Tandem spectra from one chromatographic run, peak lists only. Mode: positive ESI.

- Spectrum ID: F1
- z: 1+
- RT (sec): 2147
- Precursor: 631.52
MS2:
* 365.2941 : 2.8
* 431.3411 : 7.5
* 432.3405 : 16.6
* 433.3194 : 9.6
* 462.3746 : 3.9
* 476.4148 : 5.1
* 477.3907 : 2.7
* 488.4396 : 6.2
* 489.4036 : 4.7
* 517.4453 : 20.7
* 518.4903 : 100.0
* 519.4037 : 73.7
* 544.5184 : 11.3
* 545.4714 : 10.9

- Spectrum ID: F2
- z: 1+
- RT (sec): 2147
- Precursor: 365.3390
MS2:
* 95.0849 : 49.1
* 97.1006 : 32.5
* 109.1007 : 86.9
* 113.0592 : 100.0
* 123.0800 : 35.2
* 123.1164 : 93.6
* 127.0749 : 32.6
* 137.0956 : 41.3
* 137.1320 : 76.1
* 151.1475 : 69.3
* 155.1062 : 43.0
* 165.1632 : 35.8
* 347.3300 : 37.7
* 365.3395 : 63.9

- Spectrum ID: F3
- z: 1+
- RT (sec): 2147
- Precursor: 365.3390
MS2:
* 169.0906 : 11.9
* 183.1208 : 11.9
* 197.1165 : 14.2
* 211.0998 : 16.7
* 225.1653 : 18.1
* 239.1807 : 21.7
* 253.2002 : 19.4
* 267.1957 : 19.4
* 281.2356 : 29.1
* 291.2763 : 13.0
* 295.2162 : 18.6
* 309.2585 : 16.6
* 319.3117 : 28.1
* 347.3186 : 100.0

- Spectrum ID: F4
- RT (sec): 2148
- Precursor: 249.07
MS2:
* 109.1237 : 3.9
* 123.1545 : 8.7
* 132.0237 : 2.7
* 135.0503 : 3.1
* 137.1255 : 3.0
* 149.1625 : 7.2
* 161.1183 : 4.3
* 175.0499 : 3.4
* 179.1984 : 5.3
* 193.2398 : 6.1
* 207.1798 : 2.6
* 221.2330 : 6.8
* 231.1466 : 28.4
* 249.0739 : 100.0

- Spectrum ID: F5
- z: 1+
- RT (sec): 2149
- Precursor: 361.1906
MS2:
* 249.0666 : 30.7
* 250.0698 : 14.6
* 305.1286 : 95.5
* 306.1322 : 83.0
* 361.1911 : 100.0

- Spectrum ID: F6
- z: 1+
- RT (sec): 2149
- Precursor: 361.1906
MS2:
* 249.0103 : 2.0
* 305.0975 : 54.6
* 306.0993 : 100.0
* 344.2624 : 3.2
* 345.2003 : 3.8

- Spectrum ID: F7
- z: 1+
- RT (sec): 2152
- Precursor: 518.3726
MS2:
* 361.1912 : 65.7
* 363.2716 : 2.3
* 364.2770 : 2.5
* 417.2538 : 100.0
* 431.3346 : 4.0
* 432.3380 : 17.3
* 473.3156 : 48.6

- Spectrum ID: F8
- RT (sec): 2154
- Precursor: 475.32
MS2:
* 362.2448 : 5.6
* 363.2663 : 12.3
* 417.3350 : 4.9
* 418.3794 : 49.1
* 419.2826 : 100.0
* 419.9315 : 3.6
* 457.4469 : 4.8

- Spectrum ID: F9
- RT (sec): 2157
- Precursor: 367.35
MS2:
* 95.0948 : 5.4
* 109.1118 : 8.5
* 111.1492 : 7.8
* 123.1314 : 14.9
* 125.1256 : 7.3
* 137.1478 : 15.3
* 165.1834 : 4.9
* 191.2110 : 10.6
* 283.2852 : 5.8
* 291.3389 : 6.4
* 309.2049 : 13.2
* 311.3470 : 9.9
* 331.3918 : 30.9
* 349.3365 : 100.0

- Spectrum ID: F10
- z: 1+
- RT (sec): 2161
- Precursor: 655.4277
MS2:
* 199.1582 : 9.1
* 267.2533 : 9.7
* 371.2474 : 37.5
* 475.3918 : 9.1
* 525.4853 : 9.4
* 529.4991 : 8.8
* 543.4233 : 100.0
* 553.5248 : 12.2
* 583.5732 : 9.7
* 595.5005 : 11.1
* 596.5651 : 12.6
* 599.4050 : 33.2
* 637.5063 : 78.1
* 638.4704 : 42.4

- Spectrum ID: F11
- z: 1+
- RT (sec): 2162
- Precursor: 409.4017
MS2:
* 95.0849 : 59.5
* 97.1006 : 53.8
* 109.1006 : 100.0
* 111.1163 : 48.3
* 121.1003 : 11.4
* 123.1164 : 87.0
* 125.1319 : 17.0
* 135.1165 : 14.0
* 137.1322 : 48.7
* 149.1322 : 19.4
* 151.1476 : 44.8
* 163.1476 : 9.8
* 165.1633 : 21.3
* 191.1781 : 10.8

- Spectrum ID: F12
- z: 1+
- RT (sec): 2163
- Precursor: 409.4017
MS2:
* 95.0889 : 6.0
* 109.0559 : 14.7
* 111.1294 : 8.1
* 123.0852 : 15.3
* 125.0668 : 7.2
* 137.0781 : 7.9
* 151.1063 : 14.6
* 179.1871 : 7.2
* 193.1237 : 8.5
* 349.3890 : 5.9
* 365.3177 : 5.9
* 373.4292 : 16.8
* 382.3626 : 6.3
* 391.3607 : 100.0

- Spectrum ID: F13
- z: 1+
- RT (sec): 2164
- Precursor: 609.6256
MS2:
* 251.1474 : 5.6
* 273.2003 : 5.4
* 298.3083 : 27.6
* 312.3246 : 100.0
* 355.0663 : 15.1
* 439.2061 : 7.7
* 479.2319 : 13.1
* 495.2766 : 6.3
* 497.2386 : 13.0
* 535.2930 : 13.8
* 553.3019 : 28.2
* 554.3051 : 7.7
* 576.6534 : 6.3
* 591.3499 : 8.4

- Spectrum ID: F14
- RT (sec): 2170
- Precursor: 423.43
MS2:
* 99.1205 : 71.2
* 123.1147 : 17.5
* 137.1361 : 10.7
* 140.1254 : 55.3
* 151.1378 : 6.7
* 155.1478 : 39.5
* 157.1131 : 5.3
* 284.3505 : 6.5
* 349.3907 : 5.9
* 350.3313 : 19.5
* 367.2968 : 45.6
* 377.4458 : 11.9
* 405.4033 : 100.0
* 406.3483 : 22.3

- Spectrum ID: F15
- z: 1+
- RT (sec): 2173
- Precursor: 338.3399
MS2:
* 111.1183 : 2.4
* 142.1557 : 2.3
* 170.1798 : 2.8
* 177.2096 : 2.3
* 184.2238 : 2.7
* 212.2117 : 3.8
* 226.2533 : 4.2
* 240.2776 : 4.6
* 254.2963 : 4.9
* 268.2679 : 5.0
* 282.3443 : 3.9
* 303.3512 : 50.6
* 321.3306 : 100.0
* 321.9773 : 3.4

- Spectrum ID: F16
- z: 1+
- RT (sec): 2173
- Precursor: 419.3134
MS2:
* 71.0874 : 9.9
* 85.0988 : 28.7
* 113.0942 : 8.9
* 127.1016 : 80.5
* 141.1020 : 10.0
* 149.0572 : 5.5
* 261.1088 : 12.9
* 273.8662 : 3.8
* 275.0872 : 100.0
* 289.0243 : 10.3
* 293.1599 : 21.7
* 307.2166 : 3.7
* 362.2708 : 6.3
* 363.2924 : 19.2

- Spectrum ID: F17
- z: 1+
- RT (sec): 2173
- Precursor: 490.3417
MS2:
* 149.0007 : 2.8
* 321.1240 : 7.7
* 322.0367 : 3.2
* 322.1259 : 15.9
* 331.6852 : 3.1
* 376.4465 : 3.2
* 377.1861 : 35.5
* 378.1891 : 100.0
* 433.2515 : 3.9
* 434.2507 : 26.3

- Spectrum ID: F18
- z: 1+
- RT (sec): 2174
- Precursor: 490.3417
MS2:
* 377.2720 : 4.3
* 378.2417 : 4.6
* 433.2390 : 17.5
* 434.3144 : 100.0
* 455.2328 : 4.1
* 472.4960 : 22.2
* 473.4268 : 22.7

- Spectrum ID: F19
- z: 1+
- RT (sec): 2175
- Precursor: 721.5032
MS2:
* 183.9731 : 16.6
* 503.3887 : 11.1
* 536.3867 : 31.0
* 549.5630 : 12.7
* 563.4605 : 10.5
* 580.6890 : 13.2
* 589.5871 : 12.1
* 661.6175 : 51.9
* 662.6653 : 17.5
* 663.5942 : 59.7
* 665.4374 : 31.7
* 702.5110 : 19.0
* 703.6039 : 100.0
* 704.6274 : 19.8

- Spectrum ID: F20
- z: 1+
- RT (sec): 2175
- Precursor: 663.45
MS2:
* 327.0771 : 3.3
* 383.1389 : 27.0
* 439.2011 : 100.0
* 495.2634 : 67.4
* 551.3269 : 16.3

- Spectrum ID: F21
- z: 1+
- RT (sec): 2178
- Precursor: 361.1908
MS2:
* 249.0668 : 22.0
* 305.1290 : 79.6
* 361.1915 : 100.0

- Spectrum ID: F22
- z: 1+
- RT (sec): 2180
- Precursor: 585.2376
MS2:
* 211.1705 : 16.9
* 339.9501 : 10.6
* 419.2328 : 3.0
* 441.3065 : 2.4
* 442.3751 : 2.7
* 475.2391 : 4.9
* 529.3202 : 6.6
* 566.8906 : 9.1
* 568.0980 : 100.0

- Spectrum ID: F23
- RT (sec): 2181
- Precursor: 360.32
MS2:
* 249.0670 : 5.0
* 305.1291 : 37.2
* 360.3228 : 100.0

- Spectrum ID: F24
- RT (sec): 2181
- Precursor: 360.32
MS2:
* 249.1012 : 4.4
* 305.1999 : 100.0

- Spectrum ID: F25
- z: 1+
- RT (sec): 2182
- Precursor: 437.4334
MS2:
* 95.1257 : 28.0
* 109.1150 : 52.5
* 111.0881 : 28.7
* 123.1180 : 43.0
* 125.1304 : 37.5
* 137.1370 : 29.7
* 139.1565 : 22.9
* 151.1458 : 73.7
* 165.1595 : 36.0
* 179.1864 : 25.7
* 191.1650 : 23.9
* 193.2019 : 42.7
* 419.4131 : 100.0
* 420.3625 : 23.6

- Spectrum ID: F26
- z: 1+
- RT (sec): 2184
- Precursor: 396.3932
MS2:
* 151.0850 : 5.5
* 294.2854 : 3.8
* 298.3552 : 6.3
* 327.3527 : 19.3
* 336.4184 : 15.8
* 340.3822 : 5.3
* 351.4108 : 3.9
* 354.3979 : 54.9
* 355.3039 : 7.1
* 360.4323 : 14.9
* 364.3625 : 4.7
* 368.4449 : 20.3
* 378.3732 : 100.0
* 379.3932 : 15.8

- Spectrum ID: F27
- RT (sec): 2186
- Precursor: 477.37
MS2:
* 109.1255 : 5.3
* 123.1165 : 4.7
* 137.1413 : 3.7
* 151.1686 : 8.9
* 165.1493 : 3.5
* 300.3712 : 4.9
* 361.2566 : 2.7
* 364.3800 : 2.5
* 419.4215 : 3.0
* 420.4513 : 7.2
* 421.3281 : 16.6
* 441.4286 : 6.5
* 459.4367 : 100.0
* 460.5023 : 7.7

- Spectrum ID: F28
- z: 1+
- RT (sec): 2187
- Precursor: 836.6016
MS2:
* 227.1962 : 100.0
* 255.2497 : 2.7
* 487.2753 : 4.2
* 651.5363 : 42.4
* 818.3859 : 2.1
* 819.5441 : 22.9

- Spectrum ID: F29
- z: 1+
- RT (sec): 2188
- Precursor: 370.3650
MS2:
* 118.0906 : 2.0
* 167.1174 : 2.4
* 296.3012 : 7.7
* 314.3067 : 45.5
* 317.3047 : 2.4
* 325.3416 : 5.5
* 334.3712 : 5.0
* 335.3379 : 18.1
* 342.3744 : 4.2
* 352.3943 : 100.0
* 353.3553 : 14.1

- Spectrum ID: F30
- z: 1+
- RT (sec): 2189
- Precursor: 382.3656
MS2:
* 97.1006 : 5.4
* 98.0959 : 4.6
* 99.0434 : 5.4
* 114.0908 : 11.3
* 282.3145 : 9.6
* 284.3301 : 31.7
* 308.3299 : 7.1
* 322.3453 : 17.4
* 323.3296 : 100.0
* 324.3255 : 4.4
* 340.3560 : 4.3
* 354.3718 : 30.2
* 364.3565 : 23.9
* 382.3690 : 81.6

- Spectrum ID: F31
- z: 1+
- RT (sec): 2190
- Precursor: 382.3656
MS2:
* 254.2847 : 4.3
* 270.3120 : 4.7
* 282.3441 : 6.8
* 284.3500 : 27.3
* 323.3450 : 30.3
* 324.3519 : 7.2
* 327.2296 : 7.7
* 337.3470 : 6.5
* 346.3374 : 5.3
* 352.3796 : 5.7
* 354.4202 : 100.0
* 364.3742 : 81.2
* 365.4102 : 10.9
* 382.3644 : 74.4

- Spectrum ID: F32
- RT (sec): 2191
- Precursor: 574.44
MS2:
* 95.0847 : 4.9
* 99.0435 : 2.9
* 102.1271 : 76.0
* 121.9215 : 2.7
* 133.0851 : 7.8
* 155.0714 : 3.2
* 199.1688 : 6.6
* 227.1997 : 100.0
* 228.2030 : 32.3
* 255.2309 : 88.0
* 256.2342 : 37.1
* 257.2375 : 2.7
* 283.2606 : 3.9
* 515.3421 : 4.3

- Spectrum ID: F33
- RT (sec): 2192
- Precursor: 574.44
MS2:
* 227.1785 : 92.9
* 228.2544 : 32.3
* 255.2473 : 87.6
* 256.2475 : 27.7
* 427.4226 : 11.9
* 473.3069 : 16.3
* 511.4871 : 12.5
* 516.4146 : 31.9
* 518.5803 : 29.1
* 529.4330 : 29.3
* 555.6432 : 29.2
* 556.5776 : 100.0
* 557.5327 : 42.9
* 565.4957 : 34.2

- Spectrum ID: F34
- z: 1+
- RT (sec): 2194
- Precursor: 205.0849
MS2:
* 107.0847 : 48.9
* 108.9806 : 39.5
* 109.1007 : 58.0
* 110.9602 : 37.0
* 121.1013 : 74.4
* 135.0799 : 61.8
* 135.1162 : 100.0
* 149.1315 : 84.5
* 159.0048 : 35.4
* 169.0677 : 32.0
* 177.1256 : 45.4
* 201.7604 : 38.3
* 202.2037 : 31.2
* 205.0878 : 93.9

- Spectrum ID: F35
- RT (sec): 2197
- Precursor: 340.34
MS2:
* 213.2063 : 2.2
* 256.2449 : 2.8
* 270.2950 : 3.5
* 284.2635 : 3.5
* 296.3659 : 5.5
* 303.3187 : 3.5
* 304.3646 : 6.2
* 305.3400 : 44.2
* 322.2990 : 11.8
* 323.3319 : 100.0
* 340.3404 : 66.7

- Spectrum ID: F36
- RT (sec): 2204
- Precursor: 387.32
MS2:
* 149.0829 : 2.3
* 173.0852 : 7.2
* 201.1306 : 100.0
* 202.2054 : 3.2
* 219.2035 : 9.7
* 261.2065 : 3.2
* 275.3070 : 2.2
* 289.3481 : 2.9
* 303.3350 : 2.7
* 331.2810 : 7.2
* 369.3049 : 30.7
* 370.3369 : 57.1

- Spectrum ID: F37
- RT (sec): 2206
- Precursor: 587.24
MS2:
* 211.1829 : 14.1
* 212.1597 : 3.0
* 340.3164 : 3.8
* 342.0837 : 6.8
* 514.4644 : 3.7
* 527.3846 : 3.6
* 529.4453 : 9.5
* 530.3613 : 3.5
* 531.3394 : 11.3
* 552.2910 : 6.2
* 559.5731 : 2.9
* 568.5806 : 7.6
* 569.6532 : 100.0
* 570.3702 : 78.8

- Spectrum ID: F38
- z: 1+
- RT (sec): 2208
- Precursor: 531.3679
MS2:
* 291.2008 : 8.3
* 325.2695 : 6.5
* 419.3081 : 6.6
* 457.3465 : 13.9
* 459.2516 : 10.3
* 469.4678 : 6.6
* 472.6618 : 8.3
* 473.4105 : 10.5
* 475.3117 : 95.7
* 486.4579 : 19.0
* 489.4996 : 5.7
* 495.1802 : 6.5
* 513.4763 : 100.0
* 514.4044 : 8.4

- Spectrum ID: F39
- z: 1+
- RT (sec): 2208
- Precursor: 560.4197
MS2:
* 448.4350 : 6.2
* 473.3054 : 100.0
* 475.8267 : 11.4
* 476.5478 : 10.6
* 498.3980 : 8.5
* 499.5244 : 7.6
* 504.4001 : 8.6
* 515.3383 : 32.1
* 524.8838 : 4.8
* 525.5240 : 9.4
* 541.5262 : 17.8
* 542.5206 : 58.7
* 543.4370 : 29.7
* 552.3464 : 6.0

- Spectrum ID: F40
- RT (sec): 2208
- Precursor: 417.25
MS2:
* 305.1291 : 15.7
* 361.1914 : 100.0
* 417.2540 : 15.8

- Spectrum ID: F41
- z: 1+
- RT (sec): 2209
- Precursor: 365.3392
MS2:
* 95.0849 : 64.9
* 97.1006 : 28.8
* 109.0644 : 19.8
* 109.1006 : 95.8
* 113.0591 : 100.0
* 123.0800 : 36.5
* 123.1163 : 81.2
* 127.0749 : 27.7
* 137.0956 : 38.9
* 137.1320 : 65.0
* 151.1112 : 26.6
* 151.1475 : 47.0
* 155.1061 : 23.5
* 165.1632 : 23.2

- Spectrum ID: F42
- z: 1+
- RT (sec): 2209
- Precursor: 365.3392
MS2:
* 169.1279 : 12.9
* 183.0930 : 12.6
* 197.1286 : 16.9
* 211.1295 : 18.5
* 225.1709 : 25.6
* 239.1703 : 22.9
* 253.2100 : 18.4
* 267.2093 : 19.8
* 281.2293 : 28.6
* 295.1956 : 19.5
* 309.2287 : 16.9
* 319.3217 : 33.0
* 347.3032 : 100.0
* 365.3341 : 11.4

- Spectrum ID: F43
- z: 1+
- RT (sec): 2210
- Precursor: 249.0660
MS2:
* 121.1619 : 6.6
* 123.1531 : 39.0
* 135.1026 : 8.6
* 137.1513 : 24.8
* 139.0833 : 9.1
* 149.1699 : 20.6
* 151.1456 : 20.8
* 176.2128 : 7.3
* 179.2094 : 29.2
* 191.2129 : 25.7
* 207.2595 : 10.7
* 213.1922 : 9.6
* 221.2456 : 16.0
* 231.2403 : 100.0

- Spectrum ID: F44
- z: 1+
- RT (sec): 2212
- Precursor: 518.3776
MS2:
* 273.1474 : 2.4
* 305.1288 : 2.1
* 361.1914 : 66.7
* 417.2539 : 100.0
* 473.3158 : 50.5

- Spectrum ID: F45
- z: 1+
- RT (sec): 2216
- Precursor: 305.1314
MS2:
* 249.1024 : 100.0
* 250.2126 : 2.1
* 287.2824 : 3.6

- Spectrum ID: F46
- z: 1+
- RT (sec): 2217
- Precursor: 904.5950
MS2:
* 282.9710 : 34.9
* 645.5408 : 45.8
* 719.6558 : 48.7
* 812.6779 : 53.2
* 813.7133 : 66.0
* 817.6290 : 44.6
* 818.7213 : 50.3
* 841.7263 : 43.6
* 845.7132 : 50.8
* 859.6035 : 32.2
* 875.1288 : 37.8
* 885.1837 : 59.8
* 886.6507 : 100.0
* 887.7360 : 97.2

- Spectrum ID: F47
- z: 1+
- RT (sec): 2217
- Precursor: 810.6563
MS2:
* 91.0540 : 4.1
* 95.0850 : 9.7
* 120.9655 : 24.7
* 121.1006 : 3.9
* 123.1160 : 4.1
* 184.0727 : 100.0
* 207.9974 : 71.6
* 338.3393 : 7.5
* 339.2904 : 5.5
* 344.1671 : 3.8
* 361.1921 : 7.3
* 603.5301 : 11.9
* 625.5173 : 6.2
* 651.6143 : 4.0

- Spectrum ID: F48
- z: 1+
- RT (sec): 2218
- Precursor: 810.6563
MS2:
* 208.0519 : 4.0
* 417.2404 : 11.0
* 473.3344 : 100.0
* 603.6951 : 2.9
* 625.6053 : 27.5
* 712.7530 : 2.1
* 723.5543 : 5.3
* 792.7873 : 6.1
* 793.6816 : 2.3

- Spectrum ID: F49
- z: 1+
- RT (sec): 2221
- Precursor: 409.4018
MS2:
* 95.0849 : 47.0
* 97.1005 : 55.2
* 109.1006 : 91.8
* 111.1162 : 54.2
* 123.1163 : 100.0
* 125.1317 : 25.2
* 137.1320 : 44.4
* 149.1318 : 17.9
* 151.1475 : 56.5
* 163.1474 : 13.5
* 165.1632 : 22.7
* 179.1783 : 12.7
* 191.1786 : 15.1
* 391.3938 : 13.1

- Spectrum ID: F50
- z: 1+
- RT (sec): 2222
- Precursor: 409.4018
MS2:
* 95.1025 : 6.1
* 97.0977 : 5.0
* 109.0841 : 12.8
* 123.1042 : 12.8
* 125.1352 : 8.7
* 137.0768 : 6.7
* 139.1510 : 4.8
* 151.1484 : 16.2
* 165.1639 : 9.0
* 193.2291 : 9.3
* 207.1945 : 6.2
* 225.2133 : 4.9
* 349.4010 : 4.4
* 391.4096 : 100.0

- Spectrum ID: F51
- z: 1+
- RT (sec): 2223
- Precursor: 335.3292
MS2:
* 95.0848 : 8.6
* 97.0642 : 6.0
* 97.1006 : 9.0
* 109.1007 : 16.5
* 111.1162 : 8.3
* 121.1006 : 6.9
* 123.1163 : 15.8
* 125.0956 : 9.5
* 137.1320 : 6.8
* 149.1318 : 9.2
* 167.1425 : 11.2
* 191.1788 : 9.1
* 317.3194 : 8.5
* 335.3296 : 100.0

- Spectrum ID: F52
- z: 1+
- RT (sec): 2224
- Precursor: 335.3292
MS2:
* 97.0656 : 14.4
* 109.1446 : 17.7
* 111.0949 : 13.6
* 123.0794 : 19.5
* 125.1486 : 12.0
* 149.1385 : 13.4
* 165.1780 : 10.5
* 167.0784 : 31.4
* 177.1904 : 14.7
* 191.1449 : 29.6
* 233.2149 : 11.6
* 277.2606 : 9.3
* 317.3217 : 100.0
* 335.3242 : 92.6

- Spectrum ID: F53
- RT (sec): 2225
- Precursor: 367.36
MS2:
* 109.0922 : 7.2
* 111.0943 : 8.8
* 123.1338 : 9.2
* 125.0803 : 8.6
* 137.1109 : 6.9
* 139.0470 : 6.1
* 149.1369 : 9.8
* 255.2128 : 5.7
* 283.2453 : 8.2
* 293.2864 : 5.8
* 311.2840 : 11.6
* 331.4075 : 25.0
* 349.3404 : 100.0
* 350.2968 : 7.8

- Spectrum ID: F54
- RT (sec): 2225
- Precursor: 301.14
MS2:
* 95.0847 : 0.9
* 163.1693 : 1.0
* 189.1280 : 1.0
* 217.1189 : 1.0
* 225.8870 : 0.9
* 240.2303 : 3.5
* 245.0803 : 1.5
* 272.2573 : 17.5
* 273.2611 : 7.9
* 282.3146 : 4.9
* 295.7208 : 0.8
* 301.1399 : 100.0

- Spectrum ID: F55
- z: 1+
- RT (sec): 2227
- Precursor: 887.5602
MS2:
* 227.1998 : 10.1
* 283.0181 : 100.0
* 309.2764 : 7.3
* 313.2924 : 4.1
* 341.3045 : 14.9
* 343.2611 : 6.1
* 465.0396 : 4.3
* 544.1919 : 4.6
* 579.0496 : 4.0
* 605.5482 : 23.5
* 627.5333 : 6.4
* 848.6752 : 4.4
* 861.2205 : 4.5
* 864.5014 : 4.1

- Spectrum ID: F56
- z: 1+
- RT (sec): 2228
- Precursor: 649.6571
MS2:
* 100.9858 : 5.6
* 127.1133 : 5.7
* 149.0591 : 10.2
* 184.0728 : 100.0
* 185.0762 : 17.9
* 186.0764 : 6.7
* 192.8701 : 5.1
* 219.1667 : 5.1
* 312.3254 : 12.5
* 440.6933 : 5.0
* 492.0605 : 5.7
* 517.4592 : 9.3
* 593.3419 : 8.8
* 646.6330 : 5.6

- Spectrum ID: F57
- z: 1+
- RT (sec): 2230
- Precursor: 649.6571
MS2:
* 184.1602 : 3.2
* 312.3409 : 100.0
* 312.9571 : 3.1
* 338.3618 : 28.4
* 589.5817 : 2.0
* 593.4961 : 2.0
* 631.6290 : 5.6
* 632.6653 : 2.1

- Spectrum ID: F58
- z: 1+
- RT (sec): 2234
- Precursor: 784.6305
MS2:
* 95.0845 : 2.5
* 120.9655 : 7.8
* 124.9990 : 2.9
* 184.0727 : 46.5
* 207.9975 : 29.4
* 305.1289 : 13.0
* 312.3246 : 25.1
* 361.1911 : 100.0
* 417.2539 : 30.8
* 473.3170 : 4.5
* 577.5129 : 5.7

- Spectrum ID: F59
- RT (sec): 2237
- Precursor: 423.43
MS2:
* 99.0848 : 47.3
* 140.1404 : 34.8
* 151.1894 : 7.7
* 157.0023 : 4.5
* 237.2101 : 5.4
* 279.3456 : 5.2
* 284.3562 : 4.5
* 321.2262 : 5.3
* 349.3687 : 7.9
* 367.3177 : 54.2
* 377.3838 : 13.1
* 387.3702 : 14.0
* 405.4013 : 100.0
* 406.3423 : 11.8

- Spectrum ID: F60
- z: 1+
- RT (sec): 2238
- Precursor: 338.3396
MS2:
* 97.1065 : 2.4
* 111.1109 : 2.8
* 149.1290 : 3.2
* 170.1911 : 2.3
* 198.1999 : 3.5
* 212.2322 : 3.6
* 226.2375 : 4.2
* 240.2405 : 4.2
* 254.2986 : 5.7
* 268.3233 : 3.9
* 282.3309 : 3.8
* 303.3549 : 47.9
* 321.3400 : 100.0

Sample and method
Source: Homo sapiens
Instrument: LTQ Orbitrap Velos
This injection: method: lipidomics, positive mode, HSS T3 column, LTQ Orbitrap Velos; extract: MPLEx chloroform phase (lipids); material: primary human microvascular endothelial cells; time: 24 h; treatment: mock infection
Dataset: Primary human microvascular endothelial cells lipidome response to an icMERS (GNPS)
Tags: omics, lipidomics, MERS-CoV
